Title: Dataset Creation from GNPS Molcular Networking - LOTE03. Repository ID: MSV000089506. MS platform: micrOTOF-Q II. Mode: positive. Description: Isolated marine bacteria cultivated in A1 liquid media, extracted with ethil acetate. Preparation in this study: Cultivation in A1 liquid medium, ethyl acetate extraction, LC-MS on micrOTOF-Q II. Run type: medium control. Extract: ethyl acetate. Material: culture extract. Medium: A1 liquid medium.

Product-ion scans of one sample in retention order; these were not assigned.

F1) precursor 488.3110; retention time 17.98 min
(337.252 44)
(355.266 999)
(356.269 205)
(357.279 61)
(373.277 190)
(374.276 85)
(427.277 35)
(432.309 80)
(433.312 60)
(434.186 30)
(434.330 32)
(435.335 34)
(442.305 39)
(470.293 34)
(486.283 74)

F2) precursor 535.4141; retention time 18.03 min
(102.093 141)
(105.074 51)
(305.195 44)
(339.180 44)
(339.263 42)
(389.186 52)
(410.230 67)
(431.279 40)
(467.290 78)
(474.315 44)
(485.285 69)
(488.327 42)
(499.395 999)
(500.398 217)
(501.391 80)
(515.357 44)
(517.403 763)
(518.406 227)
(519.401 51)
(532.414 109)
(533.383 139)
(533.616 52)

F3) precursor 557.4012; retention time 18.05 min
(120.082 58)
(277.213 59)
(291.221 61)
(303.138 56)
(327.139 52)
(337.254 119)
(347.220 58)
(371.235 63)
(372.220 85)
(379.103 55)
(382.176 61)
(441.339 136)
(499.270 79)
(502.341 193)
(503.302 71)
(513.088 58)
(520.343 100)
(521.356 56)
(539.317 77)
(541.429 79)
(555.308 126)
(557.397 999)

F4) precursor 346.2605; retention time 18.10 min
(275.202 142)
(293.213 803)
(294.217 182)
(311.225 999)
(312.228 239)

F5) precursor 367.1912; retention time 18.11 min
(95.081 209)
(121.068 218)
(144.083 209)
(263.107 288)
(271.112 321)
(273.185 228)
(285.207 232)
(288.201 270)
(304.135 223)
(310.121 251)
(314.165 460)
(315.239 288)
(320.298 209)
(321.189 302)
(324.194 390)
(331.214 270)
(333.219 455)
(336.116 302)
(348.197 395)
(351.192 283)
(360.213 237)
(365.226 999)

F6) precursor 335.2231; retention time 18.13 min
(101.049 37)
(105.075 48)
(110.076 35)
(117.062 31)
(258.101 49)
(260.118 34)
(263.204 39)
(275.152 34)
(276.132 51)
(277.115 41)
(281.221 33)
(285.106 33)
(299.209 103)
(301.206 72)
(306.142 53)
(308.118 38)
(317.197 123)
(318.154 32)
(327.178 29)
(333.066 40)
(333.204 223)
(335.222 999)

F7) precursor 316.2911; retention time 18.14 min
(99.978 115)
(101.051 197)
(105.073 144)
(106.088 538)
(109.057 131)
(115.059 154)
(121.097 243)
(122.027 202)
(129.081 161)
(255.237 999)
(256.250 223)
(271.051 131)
(281.223 238)
(286.111 131)
(289.073 161)
(295.182 131)
(299.136 297)
(300.065 502)
(301.068 208)
(301.205 195)
(306.120 123)
(314.295 756)

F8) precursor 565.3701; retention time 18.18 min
(105.067 51)
(118.063 100)
(311.239 58)
(319.256 49)
(335.214 58)
(337.252 268)
(338.261 60)
(355.260 76)
(394.274 164)
(395.291 47)
(493.329 61)
(494.324 80)
(511.340 999)
(512.338 323)
(513.341 130)
(529.348 498)
(530.345 170)
(531.370 55)
(547.366 182)
(548.358 59)
(562.363 49)
(563.302 76)

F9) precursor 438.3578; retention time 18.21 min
(108.053 286)
(109.056 189)
(121.093 312)
(277.217 268)
(279.237 215)
(285.172 178)
(315.200 157)
(320.102 160)
(349.285 931)
(359.230 236)
(360.153 178)
(367.293 999)
(368.303 241)
(385.309 548)
(386.307 307)
(387.253 223)
(402.242 155)
(403.299 409)
(421.330 278)
(423.166 928)
(424.168 223)
(436.277 354)

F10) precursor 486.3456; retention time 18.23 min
(96.036 46)
(101.059 149)
(271.115 40)
(273.147 191)
(280.153 71)
(286.144 51)
(295.216 40)
(299.156 40)
(301.139 110)
(308.144 47)
(314.188 31)
(315.178 44)
(327.155 52)
(345.207 38)
(346.162 47)
(351.213 38)
(357.198 738)
(358.204 167)
(411.254 33)
(471.262 41)
(484.325 47)
(486.350 999)

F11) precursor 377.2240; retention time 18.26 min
(95.083 163)
(105.068 261)
(106.078 131)
(107.078 122)
(109.093 93)
(111.035 127)
(119.086 178)
(121.083 82)
(132.084 131)
(277.107 83)
(277.196 119)
(295.223 86)
(321.256 85)
(325.146 92)
(339.273 559)
(340.279 135)
(341.227 127)
(357.279 999)
(358.293 240)
(361.197 155)
(375.286 214)
(377.225 235)

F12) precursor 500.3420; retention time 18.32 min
(110.061 999)
(111.069 64)
(446.310 51)
(464.322 40)
(482.336 92)
(483.337 30)
(500.344 863)
